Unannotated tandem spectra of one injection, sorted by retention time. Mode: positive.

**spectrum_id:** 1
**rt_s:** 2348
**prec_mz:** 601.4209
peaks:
101.0713:18
102.1284:4
191.1085:8
219.1022:57
220.1048:8
226.9520:9
237.1120:27
242.9259:4
247.1677:9
268.9773:12
275.1640:4
279.1594:37
280.1612:9
327.2309:10
430.1340:7
433.2421:11
461.3976:4
467.3149:5
469.3485:4
517.4634:7
533.3672:4
533.4559:13
534.4551:6
535.3100:5
599.4107:4
599.4656:100
599.5424:4
601.4236:14

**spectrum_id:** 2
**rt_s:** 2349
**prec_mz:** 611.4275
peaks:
71.0850:22
90.9758:14
101.0718:40
211.0865:16
225.1065:14
226.9548:27
242.8409:15
248.1427:14
269.9660:14
270.9807:27
271.9779:20
283.2625:46
284.2411:28
309.2792:13
310.2845:24
311.2966:19
316.2106:20
325.2111:24
326.3028:16
327.2267:17
394.3526:13
432.1295:44
451.0848:16
485.2906:24
548.4114:16
608.6402:14
609.5090:58
611.4263:100

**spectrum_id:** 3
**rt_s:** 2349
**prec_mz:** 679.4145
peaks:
59.0483:2
74.0962:8
85.1009:3
88.0753:2
90.9763:13
101.0707:5
211.0866:5
226.9526:9
270.9796:10
283.2607:2
312.8412:2
328.2281:3
485.2847:10
495.2662:7
496.2746:2
543.4136:2
551.3289:9
552.3364:3
607.3929:8
607.4628:4
608.3973:2
609.4843:3
611.4297:100
612.4323:32
613.4321:8
615.4949:9
663.4469:3
677.5329:2

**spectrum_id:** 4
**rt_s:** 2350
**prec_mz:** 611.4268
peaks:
89.0591:12
101.0704:42
117.0914:11
135.0025:21
172.1152:11
219.1767:13
226.2183:10
226.9520:14
229.1599:12
242.8453:14
270.9789:32
283.2623:25
284.2416:12
285.2443:14
311.2955:12
325.2130:17
328.2336:13
331.2275:13
360.3221:11
432.1320:13
448.2136:12
485.2875:23
486.2944:13
547.3991:12
609.4819:16
609.5033:71
609.6128:19
611.4268:100

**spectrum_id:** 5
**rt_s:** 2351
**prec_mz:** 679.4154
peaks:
74.0599:4
74.0956:3
90.9768:10
101.0710:6
115.0853:3
118.9722:3
135.0026:4
211.0874:8
226.9511:10
270.9767:7
294.9388:3
327.2274:4
331.2103:2
485.2874:7
486.2933:4
495.2710:2
519.4781:3
551.3286:6
608.3984:3
608.4774:3
611.4296:100
612.4346:38
613.4391:8
615.4422:3
615.5004:9
616.4943:2
617.5094:2
663.4540:3

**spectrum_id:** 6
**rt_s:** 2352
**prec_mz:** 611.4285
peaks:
71.0865:16
90.9763:13
101.0707:37
106.9516:19
135.0035:17
199.1519:22
203.0689:21
224.8324:15
226.9497:20
270.9792:53
283.2635:40
284.2404:63
299.0607:13
309.2808:21
311.2969:21
325.2137:14
327.2233:23
331.2247:22
354.3333:15
355.0713:24
397.2788:18
432.1279:17
433.1374:30
447.2612:21
571.4915:20
608.6378:21
609.5075:63
611.4324:100

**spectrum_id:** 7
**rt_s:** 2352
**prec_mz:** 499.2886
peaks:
71.0850:5
81.0700:5
88.0760:8
90.9762:100
101.0714:11
120.9661:5
158.9644:64
163.0007:8
163.0369:4
217.0804:13
226.9514:92
228.9567:5
230.9858:10
236.0257:4
239.1453:4
242.9238:6
295.0905:4
329.2123:8
330.2143:4
350.1978:5
429.3308:15
457.3480:11
461.3812:11
462.3794:4
496.4862:5
497.3772:7
497.3920:6
499.2862:9

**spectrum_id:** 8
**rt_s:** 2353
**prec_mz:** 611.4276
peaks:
88.0781:17
101.0714:70
113.1343:16
115.0861:17
135.0035:19
199.1509:21
211.0850:34
226.9480:37
234.1422:19
235.1343:18
242.8408:16
270.9774:36
272.9672:23
283.2653:73
284.2417:55
285.2415:20
286.2393:22
355.0708:25
389.2546:15
432.1330:54
434.1229:17
485.2832:18
547.4686:17
609.4290:20
609.4883:27
609.5001:26
609.6210:20
611.4287:100

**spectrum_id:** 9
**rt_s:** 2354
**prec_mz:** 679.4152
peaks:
73.0285:2
74.0968:5
85.1007:2
90.9768:13
101.0600:3
211.0865:5
226.9500:3
242.9264:3
270.9779:7
283.2631:2
485.2865:6
486.2881:2
495.2657:5
551.3280:9
607.3976:3
611.4296:100
612.4331:45
613.4360:6
615.4989:11
663.4532:2
677.4973:2
677.5637:4

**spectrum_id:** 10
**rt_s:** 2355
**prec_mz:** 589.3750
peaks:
71.0857:6
101.0711:6
143.0890:4
193.0123:6
205.0119:4
238.9980:15
240.9964:11
268.9772:8
269.9608:6
270.9720:7
302.9444:8
312.8403:5
319.1553:46
320.1577:16
359.0070:6
361.0041:6
371.2055:10
420.1816:13
421.1882:100
422.1916:23
422.9479:4
423.1864:16
424.1872:5
542.4625:8
585.4484:6
586.4543:26
587.4540:19
589.3751:77

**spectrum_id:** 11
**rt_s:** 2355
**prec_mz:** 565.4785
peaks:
90.9766:14
101.0418:4
101.0713:9
158.9644:11
161.0175:3
191.1061:4
199.1512:13
214.8892:5
226.9512:55
230.9860:2
233.1398:14
234.1422:5
261.1700:3
270.3210:3
275.1662:3
284.2404:4
397.1863:5
429.3307:8
430.3337:3
499.2866:3
517.4650:3
523.3959:4
525.4144:5
527.4254:3
563.3967:3
563.4344:3
563.5359:3
565.4811:100

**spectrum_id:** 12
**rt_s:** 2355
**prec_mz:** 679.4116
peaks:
74.0962:5
90.9768:7
211.0863:4
226.9530:5
270.9778:5
485.2874:6
495.2668:4
551.3267:4
607.3890:3
611.4292:100
612.4305:34
613.4356:13
615.4960:6
616.5082:4

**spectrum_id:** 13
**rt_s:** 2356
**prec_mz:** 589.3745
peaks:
71.0858:3
85.1007:3
101.0707:10
143.0901:4
193.0122:7
205.0104:3
238.9987:7
240.9971:5
268.9765:6
269.9644:3
270.9690:5
302.9429:4
319.1546:42
320.1587:10
355.2312:3
359.0058:7
371.2044:7
420.1809:13
421.1880:100
422.1900:26
423.1855:16
424.1867:4
542.4628:5
585.4508:4
586.4535:23
586.5379:2
587.4543:12
589.3762:55

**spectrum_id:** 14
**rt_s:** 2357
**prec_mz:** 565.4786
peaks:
90.9773:6
95.0839:2
101.0711:5
135.0046:2
149.0974:2
158.9637:7
191.1074:2
199.1522:10
201.1629:2
214.8911:7
226.9522:40
227.1838:2
229.1591:4
233.1396:16
234.1426:4
235.1366:2
261.1732:3
275.1653:2
380.3925:2
397.1847:2
429.3308:5
499.2845:3
517.4626:2
518.4637:3
525.4127:2
527.4304:2
563.4297:3
565.4815:100

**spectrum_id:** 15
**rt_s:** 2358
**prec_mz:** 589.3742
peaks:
71.0854:5
143.0892:4
193.0122:6
205.0103:4
238.9985:11
240.1505:7
240.9963:5
268.9779:7
269.9636:4
270.9693:7
302.9421:5
319.1537:50
320.1584:6
359.0049:6
361.0038:2
371.2047:7
420.1815:13
421.1879:100
422.1906:24
422.9486:4
423.1855:15
424.1865:3
424.9488:3
542.4607:4
543.4656:3
586.4547:14
587.4572:11
589.3757:77

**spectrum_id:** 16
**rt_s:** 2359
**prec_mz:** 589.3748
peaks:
71.0855:2
85.1019:3
101.0709:3
193.0132:6
238.9991:5
240.1524:4
240.9963:5
253.0001:2
268.9774:4
269.9626:4
270.9720:7
272.9698:2
302.9427:2
319.1544:39
320.1576:7
359.0065:3
361.0054:3
371.2058:10
420.1798:15
421.1879:100
422.1901:26
423.1847:14
424.1888:3
542.4642:3
586.4538:7
587.4545:5
587.5368:2
589.3759:73

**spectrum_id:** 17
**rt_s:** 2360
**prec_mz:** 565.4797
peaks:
85.1023:1
90.9766:7
97.1006:2
101.0705:9
158.9649:2
199.1520:11
201.1658:1
214.8897:3
226.9516:24
229.1599:2
233.1393:29
234.1435:3
235.1336:3
247.1698:1
247.1742:2
249.1847:2
261.1696:3
399.1841:1
429.3326:2
436.3551:1
497.3044:1
499.2896:2
517.4645:2
523.3974:2
525.4114:2
562.5362:2
563.5376:2
565.4805:100

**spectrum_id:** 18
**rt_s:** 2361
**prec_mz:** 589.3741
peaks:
101.0712:3
143.0890:2
193.0147:7
238.9988:8
240.1526:3
268.9781:3
270.9696:3
319.1543:39
320.1585:6
355.2283:3
359.0060:5
361.0031:3
371.2047:6
420.1798:13
421.1880:100
422.1912:20
423.1847:12
424.1895:3
542.4615:3
586.4530:8
587.4531:4
589.3771:71

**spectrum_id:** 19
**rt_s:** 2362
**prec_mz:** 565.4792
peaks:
85.1011:1
87.0258:2
90.9765:5
101.0405:1
101.0714:11
143.0882:2
158.9642:4
199.1526:10
214.8912:3
214.9046:1
226.9519:23
227.1838:2
227.9556:2
229.1999:4
233.1396:31
234.1420:3
235.1413:2
247.1705:1
261.1703:5
266.9060:2
399.1820:2
477.4137:2
517.4618:2
523.3973:3
525.4125:2
562.5347:2
563.5414:2
565.4818:100

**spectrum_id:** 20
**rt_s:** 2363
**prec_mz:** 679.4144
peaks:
74.0964:2
90.9767:11
226.9514:4
485.2884:6
551.3334:3
608.3889:2
611.4297:100
612.4321:48
613.4371:11
615.4977:10

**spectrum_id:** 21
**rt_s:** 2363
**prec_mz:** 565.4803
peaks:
87.0265:4
90.9773:3
97.1014:1
101.0412:4
101.0713:6
158.9648:3
199.1519:13
200.1556:2
214.8890:3
226.9520:15
229.1593:2
229.2004:2
233.1389:24
234.1428:3
236.1378:1
261.1700:4
397.1822:1
429.3297:1
436.3536:1
499.2867:1
521.3752:1
523.3981:1
525.4051:1
562.5341:1
563.4077:1
563.4265:2
563.5378:2
565.4808:100

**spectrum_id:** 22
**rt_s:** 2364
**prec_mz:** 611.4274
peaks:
71.0846:10
85.1003:8
89.0596:10
101.0717:8
102.0748:9
113.1331:16
199.1516:8
226.9504:14
233.1388:25
242.8441:9
261.1688:15
268.9644:7
283.2624:23
284.2402:41
285.2430:15
348.1600:13
354.3350:13
355.0708:11
356.0727:9
430.1351:8
432.1322:31
447.2602:12
485.2898:14
547.4675:8
548.4056:7
609.4767:8
609.6256:10
611.4286:100

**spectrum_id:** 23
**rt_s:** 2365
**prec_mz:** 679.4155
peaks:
90.9771:10
211.0863:2
226.9511:2
485.2898:8
607.3936:2
611.4295:100
612.4312:38
613.4341:8
615.4968:13
616.4987:3

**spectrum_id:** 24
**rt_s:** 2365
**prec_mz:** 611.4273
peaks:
71.0857:15
101.0721:28
113.1332:14
172.1148:12
173.1185:10
199.1489:14
211.0918:10
221.0824:10
224.8323:14
226.9539:9
233.1406:28
235.1321:13
242.8442:14
261.1687:10
283.2632:36
284.2414:57
285.2466:13
340.3579:13
355.0688:11
430.1312:11
432.1322:32
485.2858:13
547.3978:13
608.6326:10
609.4841:9
609.5068:15
609.6195:10
611.4291:100

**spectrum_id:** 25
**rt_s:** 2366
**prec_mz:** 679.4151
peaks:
88.0758:4
90.9762:9
485.2878:7
551.3262:3
611.4287:100
612.4338:37
613.4365:12
615.4963:10
616.5032:3

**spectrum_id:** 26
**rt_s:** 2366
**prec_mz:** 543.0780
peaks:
90.9754:7
101.0709:18
115.0878:6
202.0622:7
203.0714:100
204.0747:11
205.0688:22
226.9530:5
235.1316:6
283.2658:6
297.2092:6
313.2743:9
323.2555:5
340.3577:5
372.2292:8
373.2202:8
373.2391:47
374.2422:16
447.2676:6
477.4223:5
500.3995:6
501.4120:16
503.4326:5
539.4481:32
540.4503:37
541.3781:6
541.4066:6
541.4321:39

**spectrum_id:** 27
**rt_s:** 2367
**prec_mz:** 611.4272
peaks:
101.0709:13
135.0025:10
172.1150:17
199.1516:20
224.8369:8
233.1394:27
235.1340:8
242.8425:10
261.1721:15
270.9773:8
282.2798:8
283.2647:19
284.2419:58
285.2452:20
286.2412:7
325.2135:10
327.2267:7
355.0718:9
415.1250:8
430.1266:10
432.1292:42
433.1315:7
485.2903:9
547.3887:12
548.4026:8
608.6125:17
609.6213:13
611.4298:100

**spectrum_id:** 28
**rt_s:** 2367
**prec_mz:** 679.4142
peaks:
88.0765:3
90.9766:11
211.0875:3
485.2878:3
551.3289:3
611.4291:100
612.4332:41
613.4366:12
615.5002:9
616.5035:2

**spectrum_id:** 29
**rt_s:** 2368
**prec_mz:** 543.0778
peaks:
71.0879:7
90.9768:8
101.0714:27
135.0024:6
158.9638:6
202.0645:14
203.0719:100
204.0588:6
204.0741:23
205.0689:11
226.9525:5
235.1300:19
269.1722:6
323.2564:16
372.2318:10
373.2389:51
374.2381:11
447.2747:8
499.3984:9
500.4007:5
501.4087:32
502.4150:8
504.4310:7
539.4486:21
540.4495:51
541.4051:12
541.4290:27
541.5540:5

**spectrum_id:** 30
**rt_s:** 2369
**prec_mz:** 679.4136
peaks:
88.0744:2
90.9763:11
226.9514:3
485.2874:4
611.4295:100
612.4320:44
613.4318:9
615.4967:9
616.5027:4

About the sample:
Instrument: maXis
Run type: blank
Data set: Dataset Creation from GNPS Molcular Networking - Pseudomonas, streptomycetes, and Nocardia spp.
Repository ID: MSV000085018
